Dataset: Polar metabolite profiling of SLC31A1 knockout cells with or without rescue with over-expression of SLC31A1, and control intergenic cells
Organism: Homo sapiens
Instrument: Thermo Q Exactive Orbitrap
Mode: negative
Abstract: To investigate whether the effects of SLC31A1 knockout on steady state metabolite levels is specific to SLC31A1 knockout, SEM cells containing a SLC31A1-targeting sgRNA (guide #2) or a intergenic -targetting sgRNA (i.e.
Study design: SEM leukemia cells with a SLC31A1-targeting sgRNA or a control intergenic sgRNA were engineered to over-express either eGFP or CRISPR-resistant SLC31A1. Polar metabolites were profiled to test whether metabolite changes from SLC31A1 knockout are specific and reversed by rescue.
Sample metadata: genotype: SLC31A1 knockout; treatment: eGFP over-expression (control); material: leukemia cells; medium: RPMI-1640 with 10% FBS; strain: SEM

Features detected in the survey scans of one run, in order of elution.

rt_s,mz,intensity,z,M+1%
415,599.951,3.7e5,1,37
417,163.025,3.5e6,-,-
417,72.993,2.0e6,-,-
417,335.043,9.6e5,-,-
417,466.002,8.4e5,-,-
417,569.976,4.8e5,-,-
417,804.927,4.5e5,-,-
417,228.960,4.0e5,-,-
417,472.943,3.4e5,-,-
418,537.010,5.7e5,-,-
418,651.091,3.8e5,-,-
419,595.976,3.7e6,1,22
419,760.964,2.9e6,1,43
419,782.946,2.3e6,1,37
419,774.960,2.1e6,-,-
419,318.064,1.9e6,-,-
419,117.019,1.8e6,-,-
419,291.053,1.7e6,-,-
419,245.971,1.6e6,-,-
419,291.008,1.6e6,-,-
419,378.988,1.6e6,-,-
419,91.249,1.5e6,-,-
419,94.981,1.5e6,-,-
419,173.009,1.4e6,-,-
419,462.922,1.3e6,-,-
419,129.019,1.3e6,-,-
419,229.959,1.2e6,-,-
419,155.010,1.1e6,-,-
419,261.042,1.1e6,-,-
419,309.046,1.1e6,-,-
419,567.020,1.0e6,-,-
419,150.017,1.0e6,-,-
419,373.018,1.0e6,-,-
419,201.040,9.9e5,-,-
419,122.007,9.9e5,-,-
419,129.032,9.5e5,-,-
419,319.047,8.9e5,-,-
419,153.031,7.1e5,-,-
419,255.996,6.9e5,-,-
419,377.073,6.2e5,-,-
419,417.008,5.9e5,-,-
419,155.046,5.9e5,-,-
419,328.013,5.3e5,-,-
419,421.014,5.3e5,-,-
419,402.946,5.3e5,-,-
419,246.043,5.2e5,-,-
419,266.999,5.2e5,-,-
419,442.969,5.0e5,-,-
419,114.020,4.9e5,-,-
419,521.009,4.7e5,-,-
419,260.046,4.1e5,-,-
419,234.062,4.1e5,-,-
419,342.983,4.1e5,-,-
419,229.035,3.9e5,-,-
419,246.955,3.8e5,-,-
419,297.009,3.2e5,-,-
420,386.973,2.8e6,1,15
420,359.002,1.0e6,-,-
420,349.059,9.0e5,-,-
420,559.035,4.4e5,-,-
420,193.035,4.1e6,1,13
420,87.009,3.2e6,-,-
420,116.035,2.1e6,-,-
420,130.015,1.9e6,-,-
420,128.041,1.8e6,-,-
420,197.030,1.7e6,-,-
420,133.014,1.5e6,-,-
420,368.982,1.2e6,-,-
420,119.035,1.2e6,-,-
420,140.986,1.0e6,-,-
420,123.015,1.0e6,-,-
420,468.964,9.8e5,-,-
420,74.025,9.2e5,-,-
420,203.067,8.0e5,-,-
420,348.074,7.5e5,-,-
420,111.020,6.6e5,-,-
420,233.030,6.4e5,-,-
420,395.063,6.3e5,-,-
420,139.015,6.1e5,-,-
420,365.052,5.9e5,-,-
420,115.004,5.6e5,-,-
420,248.021,5.5e5,-,-
420,185.057,5.5e5,-,-
420,125.036,5.4e5,-,-
420,98.025,5.4e5,-,-
420,275.041,5.4e5,-,-
420,478.913,5.1e5,-,-
420,171.030,4.6e5,-,-
420,324.018,4.4e5,-,-
421,241.020,3.0e6,-,-
421,536.959,3.3e5,-,-
422,139.999,3.2e6,-,-
422,167.005,2.4e6,-,-
422,150.002,2.1e6,-,-
422,292.011,1.6e6,1,15
422,162.041,1.1e6,-,-
422,215.020,1.0e6,-,-
422,381.970,1.0e6,-,-
422,217.035,9.3e5,-,-
422,520.964,8.5e5,-,-
